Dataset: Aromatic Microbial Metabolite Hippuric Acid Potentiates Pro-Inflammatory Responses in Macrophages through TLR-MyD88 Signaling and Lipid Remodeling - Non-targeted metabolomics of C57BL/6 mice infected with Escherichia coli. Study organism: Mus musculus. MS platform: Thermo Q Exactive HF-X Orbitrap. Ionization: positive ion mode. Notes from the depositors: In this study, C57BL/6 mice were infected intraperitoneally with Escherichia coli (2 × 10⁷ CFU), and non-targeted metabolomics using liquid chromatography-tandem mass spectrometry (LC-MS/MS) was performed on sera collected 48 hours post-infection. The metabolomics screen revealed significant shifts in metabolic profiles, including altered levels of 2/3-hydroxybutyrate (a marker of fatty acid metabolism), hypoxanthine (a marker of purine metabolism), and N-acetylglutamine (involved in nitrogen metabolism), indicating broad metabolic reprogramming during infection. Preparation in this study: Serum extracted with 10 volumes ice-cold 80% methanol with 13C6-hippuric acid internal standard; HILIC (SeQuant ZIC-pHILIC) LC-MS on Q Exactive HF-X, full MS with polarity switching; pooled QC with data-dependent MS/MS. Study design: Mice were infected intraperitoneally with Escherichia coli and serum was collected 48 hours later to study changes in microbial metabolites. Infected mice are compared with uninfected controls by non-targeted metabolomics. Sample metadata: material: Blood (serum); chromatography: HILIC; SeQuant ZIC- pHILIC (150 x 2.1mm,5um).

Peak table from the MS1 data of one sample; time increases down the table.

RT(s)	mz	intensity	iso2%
730	212.0779	1.4e5	-
730	176.9583	1.2e5	-
730	149.0204	1.2e5	-
730	202.1078	1.1e5	-
730	180.0659	1.0e5	-
731	105.0699	1.8e5	-
731	58.0652	1.5e5	-
731	200.2014	1.3e5	-
731	210.1129	1.2e5	-
733	95.9969	1.6e5	-
733	143.0707	1.3e5	-
733	167.1434	1.0e5	-
734	552.8459	1.1e6	-
734	377.9480	1.4e5	-
734	144.1104	1.2e5	-
735	164.1285	1.2e5	-
735	264.1599	1.1e5	-
737	136.0621	1.2e5	-
737	97.1015	1.1e5	-
738	176.9676	7.5e5	-
738	212.1133	1.3e5	-
738	121.0651	1.2e5	-
738	212.1284	1.1e5	-
738	58.0648	1.1e5	-
739	155.0706	4.1e5	-
740	91.0545	2.1e6	-
742	158.9610	1.2e6	-
742	123.0807	2.2e5	-
742	352.9475	1.6e5	-
742	177.1278	1.1e5	-
743	171.1132	5.0e6	-
743	124.0972	3.4e6	-
743	212.0714	2.3e5	-
743	104.0688	1.4e5	-
743	180.1023	1.1e5	-
743	596.8526	1.0e5	-
746	217.1075	4.8e6	-
746	88.0396	1.2e5	-
746	223.0642	1.1e5	-
747	195.1231	1.5e6	-
747	360.9215	1.5e5	-
747	234.1858	1.2e5	-
747	192.1234	1.1e5	-
748	100.1123	3.9e5	-
749	155.1295	2.5e5	-
749	58.0654	1.4e5	-
749	187.1333	1.1e5	-
751	135.0444	1.0e5	-
752	114.0935	2.1e5	-
752	267.1724	1.2e5	-
752	282.9917	1.2e5	-
752	101.0712	1.1e5	-
752	225.1853	1.1e5	-
752	193.1592	1.1e5	-
752	127.0869	1.0e5	-
753	352.9476	1.4e5	-
755	61.0400	1.8e6	-
755	127.0756	4.2e5	-
755	194.0035	2.4e5	-
755	113.0349	1.2e5	-
755	116.0821	1.1e5	-
755	237.1854	1.1e5	-
755	287.2220	1.1e5	-
755	191.1282	1.1e5	-
757	125.0600	1.3e5	-
758	165.0904	1.1e5	-
758	156.1105	1.1e5	-
759	390.8914	1.0e5	-
760	171.1132	4.8e6	-
760	275.9132	1.7e5	-
760	204.1235	1.5e5	-
760	352.9486	1.3e5	-
761	173.1177	2.1e5	-
761	393.9080	1.8e5	-
761	97.1015	1.5e5	-
762	100.0872	2.5e5	-
762	538.1633	1.6e5	-
762	105.0701	1.5e5	-
762	112.1205	1.2e5	-
764	195.1232	1.5e6	-
764	127.0757	4.4e5	-
764	271.9755	3.3e5	-
764	256.2639	1.3e5	-
765	158.9611	1.1e6	-
765	86.0967	5.2e5	-
765	144.1023	1.1e5	-
767	124.0972	3.1e6	-
768	176.9675	5.6e5	-
768	104.1073	4.3e5	-
768	162.1129	3.2e5	-
768	125.0713	1.4e5	-
768	226.1807	1.2e5	-
769	95.9969	1.4e5	-
769	147.0557	1.3e5	-
769	200.1286	1.2e5	-
770	90.0552	1.1e5	-
770	126.0665	1.0e5	-
771	171.1132	4.6e6	-
771	726.8477	2.9e5	-
771	141.1277	1.2e5	-
